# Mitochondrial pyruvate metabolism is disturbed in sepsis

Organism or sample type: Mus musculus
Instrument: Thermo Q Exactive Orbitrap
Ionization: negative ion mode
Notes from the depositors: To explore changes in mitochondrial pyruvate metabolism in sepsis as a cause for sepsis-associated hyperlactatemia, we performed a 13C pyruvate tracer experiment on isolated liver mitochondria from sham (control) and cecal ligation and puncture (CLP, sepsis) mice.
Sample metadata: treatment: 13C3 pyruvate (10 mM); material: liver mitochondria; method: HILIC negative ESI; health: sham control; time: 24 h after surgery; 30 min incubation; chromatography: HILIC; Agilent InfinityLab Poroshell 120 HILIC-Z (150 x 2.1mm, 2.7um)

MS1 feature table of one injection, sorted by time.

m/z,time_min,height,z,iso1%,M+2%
177.040,1.97,9.1e5,-,-,-
85.029,1.97,8.7e5,-,-,-
517.070,1.97,8.4e5,1,26,40
147.030,1.97,5.1e5,-,-,-
457.048,1.98,1.9e6,-,-,-
291.987,1.98,6.5e5,-,-,-
398.025,1.98,5.3e5,-,-,-
607.097,2.00,1.3e6,-,-,-
370.921,2.03,6.6e5,-,-,-
94.030,2.04,1.4e6,-,-,-
411.934,2.04,6.6e5,-,-,-
212.074,2.06,1.1e7,-,-,-
89.024,2.06,1.6e6,-,-,-
79.957,2.12,3.5e6,-,-,-
211.063,2.12,9.7e5,-,-,-
417.135,2.13,8.9e6,-,-,-
385.022,2.14,3.2e6,1,11,5
534.074,2.14,5.1e5,-,-,-
533.077,2.15,4.8e5,-,-,-
439.118,2.16,1.7e6,1,16,-
418.139,2.16,1.3e6,1,13,-
384.025,2.17,2.6e6,-,-,-
114.056,2.17,1.9e6,-,-,-
419.131,2.17,7.5e5,-,-,-
369.923,2.17,5.5e5,-,-,-
147.030,2.17,4.8e5,-,-,-
208.059,2.18,2.1e6,-,-,-
386.020,2.18,1.1e6,-,-,-
578.278,2.19,6.2e5,-,-,-
148.044,2.24,1.3e6,-,-,-
211.063,2.25,9.5e5,1,8,-
212.074,2.26,1.4e7,-,-,-
203.103,2.26,4.5e5,-,-,-
307.988,2.28,2.9e6,1,10,-
211.063,2.28,8.6e5,1,8,-
96.009,2.28,5.1e5,-,-,-
158.939,2.29,1.5e6,-,-,-
249.977,2.29,1.3e6,-,-,-
208.069,2.34,1.5e6,-,-,-
141.017,2.36,8.1e6,-,-,-
147.030,2.36,4.9e5,-,-,-
211.063,2.37,8.1e5,-,-,-
232.974,2.43,7.2e5,-,-,-
237.974,2.43,5.1e5,-,-,-
130.087,2.45,8.6e6,-,-,-
211.063,2.49,7.2e5,-,-,-
147.030,2.53,4.6e5,-,-,-
208.069,2.55,1.2e6,-,-,-
212.074,2.56,1.3e7,-,-,-
236.970,2.59,7.8e6,-,-,-
116.928,2.59,6.5e6,-,-,-
113.024,2.59,2.6e6,-,-,-
117.929,2.59,8.2e5,-,-,-
158.118,2.60,1.3e6,-,-,-
238.968,2.62,1.1e6,-,-,-
212.074,2.63,1.3e7,-,-,-
208.059,2.71,1.3e6,-,-,-
212.074,2.76,1.3e7,-,-,-
211.063,2.76,6.3e5,-,-,-
306.047,2.78,5.7e5,-,-,-
180.066,2.79,1.7e6,-,-,-
131.090,2.79,1.3e6,-,-,-
212.074,2.82,1.3e7,-,-,-
211.063,2.83,6.3e5,-,-,-
187.108,2.83,4.8e5,-,-,-
307.045,2.87,1.1e6,-,-,-
453.136,2.87,7.9e5,-,-,-
452.133,2.91,4.9e6,-,-,-
141.017,2.95,8.2e6,-,-,-
212.090,2.95,7.4e5,-,-,-
243.061,2.97,1.8e6,1,11,-
155.002,3.02,2.7e6,-,-,-
212.074,3.04,1.5e7,-,-,-
208.059,3.06,1.2e6,-,-,-
211.063,3.06,5.6e5,-,-,-
141.017,3.08,8.7e6,-,-,-
208.069,3.16,9.5e5,-,-,-
151.026,3.16,7.2e5,-,-,-
161.045,3.19,5.3e6,-,-,-
119.035,3.20,1.7e6,-,-,-
141.017,3.21,9.2e6,-,-,-
217.002,3.21,2.1e6,-,-,-
212.074,3.22,1.4e7,-,-,-
211.063,3.24,4.6e5,-,-,-
212.074,3.26,1.5e7,-,-,-
208.069,3.29,9.5e5,-,-,-
208.059,3.31,1.1e6,-,-,-
208.060,3.33,9.0e5,-,-,-
141.017,3.34,9.5e6,-,-,-
174.934,3.34,5.0e5,-,-,-
236.970,3.35,6.8e6,-,-,-
161.045,3.35,5.3e6,-,-,-
113.024,3.35,2.5e6,-,-,-
119.035,3.35,2.0e6,-,-,-
116.928,3.36,6.6e6,-,-,-
177.968,3.36,1.4e6,-,-,-
220.959,3.36,7.2e5,-,-,-
115.921,3.45,3.4e6,-,-,-
211.063,3.45,4.9e5,-,-,-
208.059,3.46,1.0e6,-,-,-
